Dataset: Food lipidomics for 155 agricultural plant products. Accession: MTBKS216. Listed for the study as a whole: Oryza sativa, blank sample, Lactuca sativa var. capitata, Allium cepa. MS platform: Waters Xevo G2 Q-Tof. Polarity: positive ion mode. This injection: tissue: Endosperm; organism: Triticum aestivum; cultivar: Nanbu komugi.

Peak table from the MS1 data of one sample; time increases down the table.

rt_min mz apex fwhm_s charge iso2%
6.92 1081.769 8.6e2 5 - -
6.92 1026.821 8.2e2 7 - -
6.94 213.115 1.1e3 12 - -
6.94 879.733 1.1e3 7 - -
6.94 956.810 9.9e2 10 1 -
6.94 444.404 9.4e2 12 - -
6.94 955.809 8.5e2 8 - -
6.94 935.713 6.8e2 7 - -
6.97 824.745 1.0e3 8 - -
6.97 171.103 7.9e2 24 - -
6.97 920.741 7.8e2 8 - -
6.97 1066.796 7.6e2 9 - -
6.99 251.187 1.8e3 19 - -
6.99 205.082 8.9e2 8 - -
6.99 935.694 6.6e2 8 - -
7.00 193.141 8.4e2 23 - -
7.01 907.676 1.6e3 2 1 -
7.01 279.150 1.3e3 7 - -
7.02 197.118 7.7e2 16 - -
7.02 901.762 6.9e2 8 - -
7.02 211.095 6.2e2 6 - -
7.02 1002.814 6.0e2 5 - -
7.03 427.380 1.7e3 13 - -
7.03 261.153 6.4e2 5 - -
7.05 1008.797 1.7e3 6 - -
7.05 190.959 1.4e3 36 - -
7.05 246.173 5.8e2 12 - -
7.07 870.705 1.6e3 8 - -
7.07 708.655 1.4e3 9 1 -
7.07 269.144 6.2e2 10 - -
7.09 1049.845 1.1e3 7 - -
7.09 1057.757 8.9e2 8 - -
7.09 211.130 8.0e2 10 - -
7.09 227.137 6.8e2 14 - -
7.11 885.689 1.4e3 7 - -
7.11 1076.862 9.9e2 8 - -
7.11 880.758 7.4e2 15 - -
7.11 195.122 6.5e2 18 - -
7.14 928.750 1.0e3 11 - -
7.14 864.668 8.0e2 13 - -
7.17 918.805 1.7e3 7 1 -
7.17 933.695 1.6e3 8 - -
7.17 911.704 1.2e3 9 - -
7.17 874.754 1.2e3 9 - -
7.17 309.225 7.1e2 10 - -
7.17 983.812 6.5e2 8 - -
7.21 934.699 1.5e3 8 - -
7.21 926.775 1.2e3 11 - -
7.21 195.127 7.8e2 24 - -
7.21 137.094 6.9e2 8 - -
7.24 904.785 1.8e3 10 - -
7.24 253.142 7.6e2 22 - -
7.24 239.130 6.4e2 10 - -
7.24 123.084 6.0e2 19 - -
7.24 187.129 5.8e2 6 - -
7.24 213.112 5.8e2 4 - -
7.26 227.126 1.1e3 14 - -
7.26 876.757 8.1e2 5 - -
7.27 171.151 1.4e3 13 - -
7.28 155.109 7.3e2 33 - -
7.28 171.100 6.9e2 6 - -
7.29 712.653 1.0e3 7 - -
7.29 185.121 7.8e2 8 - -
7.29 449.334 7.7e2 23 - -
7.29 197.119 5.8e2 3 - -
7.31 723.676 1.5e3 6 - -
7.31 129.104 1.2e3 38 - -
7.31 878.781 8.9e2 7 - -
7.31 157.088 8.0e2 17 - -
7.33 817.597 1.3e3 5 - -
7.33 169.089 1.2e3 16 1 -
7.33 795.633 9.7e2 8 - -
7.33 187.099 9.6e2 6 - -
7.33 918.814 9.0e2 8 - -
7.33 942.801 7.8e2 19 - -
7.33 818.615 7.0e2 8 - -
7.35 1093.881 1.6e3 7 - -
7.35 796.633 9.8e2 6 - -
7.35 1017.797 9.8e2 8 - -
7.35 928.743 7.2e2 6 - -
7.37 251.189 1.7e3 13 - -
7.37 1039.859 1.7e3 7 - -
7.40 907.798 1.5e3 6 - -
7.40 908.814 1.2e3 7 - -
7.40 871.746 1.1e3 7 - -
7.40 909.704 1.0e3 13 - -
7.40 201.108 6.6e2 13 - -
7.42 958.820 1.0e3 13 - -
7.42 946.753 8.8e2 12 - -
7.42 959.795 8.7e2 7 - -
7.42 205.084 7.6e2 15 - -
7.42 444.402 6.4e2 27 - -
7.42 153.093 6.1e2 13 - -
7.45 918.795 1.2e3 9 - -
7.47 898.748 1.6e3 7 - -
7.47 897.746 1.3e3 6 - -
7.49 399.355 1.6e3 11 - -
7.49 211.133 1.2e3 23 - -
7.49 449.337 7.8e2 5 - -
7.49 229.143 7.2e2 7 - -
7.51 956.803 1.8e3 9 1 -
7.51 933.813 1.3e3 8 - -
7.51 699.662 8.0e2 7 - -
7.52 930.780 6.5e2 4 - -
7.54 371.316 7.8e2 33 - -
7.54 384.344 6.5e2 4 - -
7.54 205.088 6.5e2 6 - -
7.55 428.381 9.7e2 9 - -
7.55 181.120 6.1e2 4 - -
7.55 1090.878 1.7e3 4 1 -
7.55 399.343 1.1e3 30 - -
7.55 895.795 7.7e2 12 - -
7.55 893.705 6.7e2 3 - -
7.55 881.747 6.4e2 5 - -
7.55 226.179 6.1e2 7 - -
7.56 103.114 1.7e3 1 - -
7.56 185.084 6.2e2 4 - -
7.56 945.761 1.3e3 3 - -
7.56 980.291 8.4e2 3 - -
7.56 1112.859 8.1e2 5 1 29
7.56 905.801 7.9e2 1 - -
7.56 983.273 7.5e2 2 - -
7.56 139.050 6.7e2 2 - -
7.56 197.118 6.6e2 21 - -
7.56 724.673 6.6e2 2 - -
7.57 151.100 9.6e2 3 - -
7.57 253.142 8.6e2 2 - -
7.57 842.719 7.4e2 3 - -
7.57 187.099 7.3e2 8 - -
7.57 444.405 6.7e2 4 - -
7.57 428.387 6.5e2 1 - -
7.57 211.096 5.9e2 3 - -
7.57 981.283 1.2e3 6 - -
7.57 169.089 1.1e3 6 - -
7.57 869.732 1.0e3 2 - -
7.57 185.117 9.8e2 2 - -
7.57 205.086 9.6e2 1 - -
7.57 237.170 8.9e2 3 - -
7.57 940.804 8.9e2 2 - -
7.57 790.682 7.1e2 2 1 -
7.58 413.267 6.6e2 3 - -
7.58 193.145 1.2e3 10 - -
7.58 155.106 7.0e2 11 - -
7.58 932.812 6.5e2 3 - -
7.58 917.807 6.0e2 4 - -
7.59 982.287 1.0e3 4 - -
7.59 267.151 9.7e2 2 - -
7.59 195.127 9.2e2 5 - -
7.59 902.786 8.9e2 2 - -
7.59 920.830 6.4e2 5 - -
7.59 155.114 6.1e2 3 - -
7.59 213.149 6.0e2 3 - -
7.59 399.348 1.3e3 2 - -
7.59 981.264 1.1e3 1 - -
7.59 167.108 8.8e2 8 - -
7.60 688.651 1.7e3 3 - -
7.60 1017.795 1.6e3 4 1 -
7.60 169.081 1.4e3 2 - -
7.60 1095.905 8.9e2 2 - -
7.60 1014.839 7.9e2 2 - -
7.60 269.141 6.9e2 4 - -
7.60 229.147 6.1e2 1 - -
7.60 244.160 6.4e2 4 - -
7.60 288.183 5.8e2 11 - -
7.61 867.707 1.3e3 2 - -
7.61 449.339 7.8e2 6 - -
7.61 102.091 6.6e2 2 - -
7.61 227.127 1.5e3 3 - -
7.61 185.120 9.1e2 3 - -
7.61 199.173 7.4e2 2 - -
7.61 111.084 6.5e2 2 - -
7.61 902.817 5.8e2 1 - -
7.62 724.652 9.5e2 2 - -
7.62 393.295 8.2e2 3 - -
7.62 519.296 7.7e2 2 - -
7.62 201.112 6.8e2 9 - -
7.63 869.721 8.4e2 9 1 -
7.63 941.781 8.2e2 3 - -
7.64 905.775 1.5e3 4 - -
7.64 908.770 7.5e2 3 - -
7.64 902.770 6.7e2 3 - -
7.64 752.669 6.6e2 5 - -
7.64 293.200 6.0e2 6 - -
7.64 309.226 5.9e2 6 - -
7.65 227.130 1.2e3 5 - -
7.65 920.302 1.1e3 5 1 -
7.65 923.316 7.8e2 4 - -
7.65 802.756 1.1e3 3 - -
7.65 255.154 7.8e2 5 - -
7.65 213.115 6.0e2 5 - -
7.66 190.959 1.2e3 7 - -
7.66 399.347 9.6e2 5 - -
7.66 931.795 8.0e2 5 - -
7.66 171.102 7.0e2 27 - -
7.66 1022.845 6.2e2 6 - -
7.68 371.303 1.4e3 5 - -
7.68 198.157 1.3e3 4 - -
7.68 1022.831 1.2e3 5 - -
7.68 1043.810 1.1e3 7 1 -
7.68 900.694 6.4e2 5 - -
7.70 922.768 1.4e3 6 - -
7.70 966.775 1.1e3 6 - -
7.70 916.676 8.3e2 6 - -
7.70 892.910 8.0e2 4 - -
7.70 908.744 7.0e2 5 - -
7.71 183.102 1.3e3 17 - -
7.71 667.586 1.0e3 6 1 -
7.71 1040.867 8.1e2 6 - -
7.71 948.773 8.1e2 8 - -
7.73 188.960 1.3e3 6 - -
7.73 740.669 1.0e3 9 - -
7.73 899.786 8.7e2 4 - -
7.75 919.806 1.6e3 2 - -
7.75 692.602 1.5e3 6 - -
7.75 712.668 6.5e2 3 - -
7.75 167.106 6.4e2 24 - -
7.76 193.149 1.3e3 7 - -
7.76 157.088 7.5e2 8 - -
7.76 885.708 6.2e2 4 - -
7.77 1064.881 1.6e3 5 1 -
7.77 767.708 6.5e2 4 - -
7.77 199.167 5.9e2 4 - -
7.78 957.829 1.3e3 4 - -
7.78 755.671 9.7e2 5 - -
7.78 444.405 8.0e2 17 - -
7.78 427.378 1.6e3 23 - -
7.78 227.128 1.4e3 19 - -
7.78 883.749 1.2e3 6 - -
7.78 754.704 9.2e2 4 - -
7.78 958.816 9.0e2 10 - -
7.78 1069.837 8.3e2 5 - -
7.78 817.712 7.5e2 5 - -
7.78 399.351 6.2e2 5 - -
7.78 260.153 5.9e2 5 - -
7.80 946.774 1.3e3 10 1 -
7.80 413.267 7.7e2 4 - -
7.80 205.083 7.3e2 4 - -
7.80 251.186 1.7e3 20 - -
7.80 894.809 1.1e3 5 - -
7.80 766.708 1.1e3 4 - -
7.80 125.108 9.9e2 6 - -
7.80 847.688 9.3e2 6 - -
7.82 399.345 9.0e2 6 - -
7.83 188.958 1.7e3 31 - -
7.83 884.761 1.1e3 4 - -
7.83 151.097 1.1e3 6 - -
7.83 185.117 7.9e2 9 - -
7.84 892.747 1.5e3 4 - -
7.84 188.955 1.1e3 9 - -
7.84 767.692 9.9e2 4 - -
7.85 944.836 7.7e2 4 - -
7.85 241.142 6.4e2 6 - -
7.85 920.837 6.3e2 4 - -
7.85 190.957 1.2e3 17 - -
7.85 754.692 1.2e3 6 1 -
7.85 984.832 6.9e2 8 1 -
7.85 837.672 6.6e2 6 - -
7.86 766.682 1.4e3 7 - -
7.86 371.315 8.5e2 32 - -
7.86 215.124 7.8e2 3 - -
7.87 793.708 1.1e3 8 - -
7.89 890.677 1.3e3 7 - -
7.89 1090.886 6.2e2 3 - -
7.89 151.095 6.1e2 8 - -
7.89 229.144 5.9e2 18 - -
7.93 982.804 1.4e3 12 1 -
7.93 950.777 1.1e3 8 - -
7.93 920.825 8.6e2 6 - -
7.93 1026.862 8.6e2 9 - -
7.96 1012.846 1.5e3 13 - -
7.96 892.791 1.5e3 9 - -
7.96 1135.937 1.5e3 7 1 -
7.96 952.807 9.0e2 11 - -
7.98 968.805 1.0e3 8 - -
7.98 978.818 8.8e2 7 - -
7.98 243.124 6.3e2 17 - -
8.01 917.708 9.8e2 14 - -
8.01 781.702 8.0e2 13 - -
8.01 183.099 7.7e2 17 - -
8.01 450.340 6.7e2 8 - -
8.01 726.698 6.3e2 9 - -
8.06 780.711 1.8e3 12 - -
8.08 129.104 1.6e3 34 - -
8.08 171.148 1.0e3 13 - -
8.08 102.090 7.4e2 9 - -
8.08 851.709 5.9e2 6 - -
8.10 919.814 1.4e3 6 - -
8.10 183.104 9.3e2 11 - -
8.10 807.727 8.7e2 6 - -
8.10 193.144 8.2e2 29 - -
8.10 371.321 7.5e2 35 - -
8.11 151.099 1.2e3 12 - -
8.11 229.142 7.0e2 10 - -
8.13 918.811 1.5e3 11 - -
8.17 871.907 1.1e3 11 - -
8.21 981.832 1.3e3 10 - -
8.21 794.726 1.3e3 21 - -
8.21 970.803 1.3e3 14 - -
8.21 954.818 9.6e2 13 - -
8.21 879.710 8.9e2 16 - -
8.21 996.828 7.2e2 8 - -
8.21 955.809 7.0e2 18 - -
8.24 980.818 1.3e3 13 - -
8.28 795.736 1.1e3 12 - -
8.28 968.790 1.1e3 16 - -
8.28 920.694 6.1e2 10 - -
8.31 783.714 8.5e2 15 - -
8.34 169.085 8.4e2 33 - -
8.37 228.199 1.5e3 14 - -
8.37 963.826 1.2e3 7 - -
8.37 183.104 9.0e2 10 - -
8.37 211.136 8.8e2 31 - -
8.37 444.402 6.1e2 11 - -
8.41 808.737 1.4e3 12 - -
8.41 227.129 9.6e2 9 - -
8.41 129.108 9.0e2 12 - -
8.43 809.744 1.4e3 7 - -
8.43 193.147 8.0e2 23 - -
8.46 917.804 1.1e3 8 - -
8.46 1014.644 6.4e2 7 - -
8.46 960.790 5.9e2 12 - -
8.48 893.715 1.3e3 14 - -
8.48 947.817 6.0e2 8 - -
8.51 871.741 1.6e3 7 - -
8.51 956.828 1.4e3 10 1 -
8.51 599.501 1.2e3 11 - -
8.54 954.838 1.4e3 15 - -
8.58 796.750 1.4e3 18 - -
8.58 982.829 1.3e3 7 1 -
8.58 901.021 8.8e2 9 - -
8.58 986.822 8.1e2 15 - -
8.61 797.738 1.5e3 14 - -
8.61 972.814 1.2e3 12 - -
8.65 228.198 1.0e3 13 - -
8.65 205.087 6.8e2 11 - -
8.69 195.124 8.4e2 30 - -
8.69 399.348 7.9e2 11 - -
8.73 896.775 9.7e2 21 - -
8.73 929.795 9.7e2 26 - -
8.73 837.748 6.0e2 7 - -
8.77 575.503 1.7e3 11 - -
8.77 810.756 1.7e3 7 - -
8.80 873.785 1.6e3 14 - -
8.80 876.038 1.1e3 11 - -
8.80 811.746 6.6e2 11 - -
8.83 946.817 1.0e3 9 - -
8.83 946.859 7.5e2 9 - -
8.83 948.810 6.3e2 11 - -
8.87 931.843 1.2e3 11 - -
8.87 985.865 7.7e2 12 - -
8.91 956.849 1.8e3 14 - -
8.91 991.675 1.5e3 8 - -
8.94 1018.883 1.0e3 10 - -
8.94 957.875 7.8e2 10 - -
8.94 975.839 6.5e2 12 - -
8.97 974.856 8.9e2 8 - -
8.97 984.864 5.9e2 14 - -
9.00 169.088 6.7e2 32 - -
9.08 955.858 1.6e3 12 - -
9.11 966.869 1.8e3 9 - -
9.14 981.886 1.6e3 12 - -
9.14 848.762 8.6e2 11 - -
9.20 900.816 8.6e2 10 - -
9.20 960.858 8.3e2 8 - -
9.20 878.237 7.0e2 10 - -
9.26 477.366 7.1e2 12 - -
9.30 838.792 1.5e3 14 1 -
9.30 902.513 1.2e3 12 - -
9.30 903.556 1.1e3 11 - -
9.30 1033.923 8.3e2 10 - -
9.30 420.321 7.6e2 25 - -
9.30 103.109 7.6e2 36 - -
9.30 1020.912 6.0e2 12 - -
9.33 930.737 1.2e3 6 - -
9.33 902.949 9.9e2 10 - -
9.33 926.766 7.7e2 11 - -
9.33 873.772 6.2e2 12 - -
9.36 395.367 9.3e2 10 - -
9.36 872.769 6.2e2 9 - -
9.39 898.795 6.8e2 14 - -
9.41 129.100 1.4e3 9 - -
9.41 998.874 1.3e3 10 - -
9.41 1044.914 1.2e3 8 1 -
9.41 901.805 6.5e2 7 - -
9.42 966.837 9.7e2 7 - -
9.43 211.133 8.6e2 30 - -
9.45 999.874 1.1e3 12 1 -
9.47 928.663 1.0e3 9 - -
9.47 873.787 6.4e2 18 - -
9.47 1024.889 5.8e2 7 - -
9.48 968.862 1.1e3 5 - -
9.48 976.785 1.1e3 4 - -
9.48 199.095 6.4e2 4 - -
9.48 918.814 6.2e2 5 - -
9.49 449.344 6.7e2 36 - -
9.49 167.103 6.7e2 6 - -
9.54 371.312 8.1e2 22 - -
9.54 151.098 7.9e2 59 - -
9.54 267.155 6.2e2 9 - -
9.56 876.784 6.6e2 8 - -
